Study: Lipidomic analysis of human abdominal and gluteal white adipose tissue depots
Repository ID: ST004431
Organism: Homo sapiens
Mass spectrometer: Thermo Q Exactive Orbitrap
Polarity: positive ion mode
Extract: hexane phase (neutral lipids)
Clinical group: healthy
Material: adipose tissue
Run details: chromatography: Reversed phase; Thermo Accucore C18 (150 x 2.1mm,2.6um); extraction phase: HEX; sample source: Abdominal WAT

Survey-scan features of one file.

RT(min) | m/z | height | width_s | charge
3.29 | 376.2704 | 1.2e5 | 21 | -
3.29 | 304.8961 | 8.7e4 | 254 | -
3.29 | 491.1129 | 7.8e4 | 190 | -
3.29 | 448.3398 | 7.8e4 | 102 | -
3.29 | 703.5407 | 6.5e4 | 144 | -
3.29 | 696.5790 | 4.8e4 | 141 | -
3.29 | 260.1578 | 4.0e4 | 80 | -
3.34 | 742.5010 | 1.5e6 | 11 | -
3.34 | 284.3317 | 9.0e5 | 217 | 1
3.34 | 328.3579 | 1.0e5 | 289 | -
3.34 | 508.3693 | 4.8e4 | 77 | -
3.34 | 347.3160 | 4.8e4 | 13 | -
3.34 | 316.2851 | 4.8e4 | 50 | -
3.34 | 576.3785 | 4.2e4 | 21 | -
3.38 | 275.2585 | 3.6e5 | 13 | -
3.38 | 728.4892 | 2.2e5 | 11 | -
3.38 | 371.1018 | 1.1e5 | 13 | -
3.38 | 642.4717 | 1.1e5 | 520 | -
3.38 | 292.2850 | 9.4e4 | 16 | -
3.38 | 320.3163 | 8.8e4 | 24 | -
3.38 | 834.6153 | 6.6e4 | 136 | -
3.38 | 636.5573 | 5.1e4 | 149 | -
3.38 | 462.3447 | 4.9e4 | 125 | -
3.42 | 702.4949 | 1.4e6 | 11 | 1
3.42 | 472.3642 | 7.8e5 | 11 | 1
3.42 | 438.3798 | 7.4e5 | 134 | 1
3.42 | 420.3328 | 7.0e5 | 553 | 1
3.42 | 315.2326 | 4.8e5 | 11 | -
3.42 | 700.4594 | 2.4e5 | 8 | -
3.42 | 267.1232 | 2.4e5 | 13 | -
3.42 | 412.3062 | 1.7e5 | 11 | -
3.42 | 323.1853 | 1.3e5 | 11 | -
3.42 | 377.3270 | 1.2e5 | 230 | -
3.42 | 378.3218 | 1.1e5 | 11 | -
3.42 | 672.4479 | 6.6e4 | 11 | -
3.42 | 251.1646 | 4.6e4 | 46 | -
3.42 | 549.3806 | 4.6e4 | 27 | -
3.42 | 396.3686 | 4.4e4 | 43 | -
3.42 | 905.8370 | 4.4e4 | 69 | -
3.47 | 615.4869 | 1.0e5 | 134 | -
3.47 | 385.3793 | 6.2e4 | 67 | -
3.47 | 371.3163 | 4.4e4 | 22 | -
3.51 | 377.3102 | 6.8e4 | 168 | -
3.51 | 747.5670 | 5.9e4 | 101 | -
3.51 | 778.6560 | 5.0e4 | 30 | -
3.51 | 287.1489 | 4.9e4 | 35 | -
3.51 | 577.7454 | 4.4e4 | 19 | -
3.56 | 337.2354 | 1.1e6 | 11 | -
3.56 | 360.3114 | 8.2e5 | 11 | -
3.56 | 332.2800 | 3.9e5 | 11 | -
3.56 | 333.3004 | 1.7e5 | 171 | -
3.60 | 428.3381 | 5.7e5 | 14 | -
3.60 | 314.2777 | 3.9e4 | 35 | -
3.65 | 394.3535 | 5.8e5 | 131 | -
3.65 | 430.3901 | 1.9e5 | 24 | -
3.65 | 485.3618 | 1.3e5 | 11 | -
3.65 | 356.2896 | 5.2e4 | 192 | -
3.65 | 640.5867 | 4.3e4 | 38 | -
3.69 | 548.3473 | 5.3e4 | 139 | -
3.69 | 821.7430 | 4.5e4 | 16 | -
3.74 | 440.4108 | 1.3e6 | 16 | 1
3.74 | 357.3117 | 2.6e5 | 11 | -
3.74 | 476.3190 | 2.2e5 | 11 | -
3.74 | 750.6259 | 5.7e4 | 189 | -
3.74 | 460.2939 | 5.7e4 | 133 | -
3.83 | 654.3332 | 6.6e5 | 190 | 1
3.83 | 345.2642 | 5.4e4 | 195 | -
3.87 | 425.2306 | 1.5e6 | 11 | -
3.87 | 271.1908 | 1.5e6 | 11 | -
3.87 | 384.3113 | 3.3e5 | 11 | -
3.87 | 370.3687 | 8.2e4 | 24 | -
3.87 | 419.3184 | 6.5e4 | 16 | -
3.87 | 482.8565 | 5.1e4 | 144 | -
3.87 | 466.3641 | 4.9e4 | 27 | -
3.92 | 375.3224 | 3.3e5 | 177 | 1
3.92 | 353.3421 | 2.2e5 | 16 | -
3.92 | 398.4000 | 1.2e5 | 13 | -
3.92 | 628.4992 | 8.4e4 | 123 | -
3.92 | 363.1723 | 5.8e4 | 38 | -
3.96 | 399.1788 | 5.6e5 | 467 | 1
3.96 | 300.2903 | 5.0e5 | 518 | -
3.96 | 350.3270 | 3.4e5 | 123 | 1
3.96 | 682.3644 | 3.2e5 | 169 | 1
3.96 | 363.8710 | 5.7e4 | 192 | -
3.96 | 429.1227 | 5.0e4 | 107 | -
3.96 | 447.8451 | 4.2e4 | 30 | -
3.96 | 261.2219 | 4.1e4 | 22 | -
4.01 | 256.2639 | 2.4e5 | 19 | -
4.01 | 453.3437 | 8.0e4 | 251 | -
4.01 | 585.4776 | 5.8e4 | 72 | -
4.01 | 602.4450 | 5.1e4 | 21 | -
4.05 | 358.3685 | 5.8e5 | 83 | 1
4.05 | 298.3474 | 1.7e5 | 281 | -
4.05 | 638.3094 | 7.3e4 | 67 | -
4.05 | 429.2619 | 7.3e4 | 96 | -
4.05 | 369.8883 | 5.7e4 | 48 | -
4.05 | 636.5569 | 4.8e4 | 27 | -
4.10 | 554.1772 | 7.9e5 | 19 | 1
4.10 | 371.1019 | 2.5e5 | 19 | -
4.10 | 540.4479 | 2.0e5 | 222 | 1
4.10 | 582.2089 | 1.0e5 | 13 | -
4.10 | 327.2171 | 8.1e4 | 21 | -
4.10 | 537.1507 | 7.9e4 | 13 | -
4.10 | 755.5326 | 7.0e4 | 16 | -
4.10 | 420.2971 | 6.2e4 | 19 | -
4.10 | 964.7156 | 5.6e4 | 27 | -
4.10 | 739.6286 | 4.9e4 | 43 | -
4.14 | 392.2654 | 2.5e5 | 164 | -
4.14 | 518.3701 | 2.2e5 | 16 | -
4.14 | 523.3251 | 1.2e5 | 11 | -
4.14 | 509.8758 | 5.5e4 | 110 | -
4.19 | 430.3901 | 1.7e5 | 32 | -
4.19 | 733.5198 | 8.9e4 | 78 | 2
4.19 | 503.3782 | 5.1e4 | 54 | -
4.23 | 689.9948 | 1.2e5 | 83 | -
4.28 | 711.5059 | 1.4e5 | 70 | 2
4.28 | 462.3440 | 5.9e4 | 11 | -
4.28 | 306.2429 | 5.8e4 | 78 | -
4.28 | 753.6439 | 5.4e4 | 200 | -
4.32 | 452.3955 | 3.5e5 | 174 | 1
4.32 | 513.8901 | 1.9e5 | 110 | -
4.32 | 446.3485 | 9.4e4 | 270 | -
4.32 | 497.4252 | 8.9e4 | 123 | -
4.32 | 466.4114 | 7.7e4 | 64 | -
4.32 | 656.5827 | 5.1e4 | 16 | -
4.37 | 645.4670 | 2.7e5 | 112 | 2
4.37 | 667.4800 | 2.1e5 | 110 | 2
4.37 | 453.2202 | 6.2e4 | 19 | -
4.37 | 369.3845 | 6.1e4 | 35 | -
4.37 | 460.2940 | 5.8e4 | 19 | -
4.41 | 384.2082 | 8.6e5 | 510 | -
4.41 | 408.3692 | 3.8e5 | 75 | 1
4.41 | 623.4539 | 3.3e5 | 83 | 2
4.41 | 393.2901 | 1.8e5 | 19 | -
4.41 | 689.4933 | 1.6e5 | 104 | -
4.41 | 385.2353 | 1.1e5 | 88 | -
4.41 | 282.2797 | 1.0e5 | 115 | -
4.41 | 549.0636 | 7.9e4 | 35 | -
4.41 | 607.0963 | 5.8e4 | 21 | -
4.45 | 459.2668 | 6.8e5 | 8 | -
4.45 | 504.3243 | 4.3e5 | 11 | -
4.45 | 579.4277 | 3.9e5 | 121 | 2
4.45 | 601.4405 | 3.6e5 | 104 | 2
4.45 | 391.3421 | 1.0e5 | 56 | -
4.45 | 338.3422 | 5.6e4 | 45 | -
4.45 | 668.4831 | 5.1e4 | 13 | -
4.50 | 305.9127 | 1.7e5 | 401 | -
4.50 | 270.2796 | 1.5e5 | 94 | -
4.50 | 519.7127 | 9.2e4 | 75 | -
4.50 | 270.3160 | 8.5e4 | 185 | -
4.50 | 592.7553 | 6.3e4 | 29 | -
4.50 | 287.1491 | 5.1e4 | 24 | -
4.54 | 557.4144 | 4.1e5 | 99 | 2
4.54 | 347.3162 | 2.5e5 | 13 | -
4.54 | 533.7192 | 2.1e5 | 70 | -
4.54 | 306.8523 | 1.7e5 | 553 | -
4.54 | 534.3872 | 9.3e4 | 78 | -
4.54 | 563.7389 | 7.6e4 | 40 | -
4.59 | 364.3427 | 4.5e5 | 13 | -
4.59 | 504.3685 | 1.6e5 | 53 | -
4.59 | 548.7292 | 1.6e5 | 80 | -
4.59 | 414.1835 | 1.1e5 | 518 | -
4.59 | 835.5868 | 1.0e5 | 51 | 2
4.59 | 857.6008 | 6.5e4 | 32 | -
4.59 | 577.5198 | 6.1e4 | 86 | -
4.63 | 288.9225 | 5.5e5 | 839 | -
4.63 | 363.2934 | 2.7e5 | 113 | 1
4.63 | 536.4071 | 6.9e4 | 13 | -
4.63 | 385.3793 | 6.8e4 | 43 | -
4.63 | 431.8588 | 6.0e4 | 224 | -
4.63 | 470.8530 | 5.6e4 | 37 | -
4.68 | 535.4015 | 4.1e5 | 102 | 2
4.68 | 391.8299 | 7.2e4 | 139 | -
4.68 | 545.4617 | 6.8e4 | 237 | -
4.68 | 302.2331 | 5.5e4 | 40 | -
4.72 | 303.2898 | 3.3e5 | 13 | -
4.72 | 519.0438 | 2.1e5 | 72 | -
4.72 | 548.3943 | 1.8e5 | 67 | -
4.72 | 320.3163 | 1.6e5 | 11 | -
4.72 | 325.2720 | 1.5e5 | 13 | -
4.72 | 964.7152 | 7.0e4 | 27 | -
4.72 | 745.5878 | 6.7e4 | 19 | -
4.72 | 510.4375 | 5.7e4 | 29 | -
4.76 | 513.3884 | 3.6e5 | 96 | 1
4.76 | 469.3628 | 2.2e5 | 61 | -
4.76 | 563.0700 | 1.6e5 | 72 | -
4.76 | 376.2705 | 5.7e4 | 16 | -
4.81 | 491.3754 | 4.2e5 | 83 | 2
4.81 | 474.3070 | 1.7e5 | 107 | -
4.81 | 408.3095 | 1.5e5 | 96 | -
4.81 | 431.3845 | 9.9e4 | 78 | -
4.81 | 920.6895 | 8.0e4 | 80 | -
4.81 | 474.3435 | 6.9e4 | 27 | -
4.81 | 336.1291 | 5.7e4 | 35 | -
4.85 | 660.4863 | 4.7e5 | 75 | -
4.85 | 700.5576 | 1.2e5 | 110 | -
4.85 | 705.0137 | 1.2e5 | 72 | -
4.85 | 577.7453 | 1.1e5 | 67 | 3
4.85 | 368.2204 | 1.0e5 | 265 | -
4.85 | 900.8032 | 7.1e4 | 24 | -
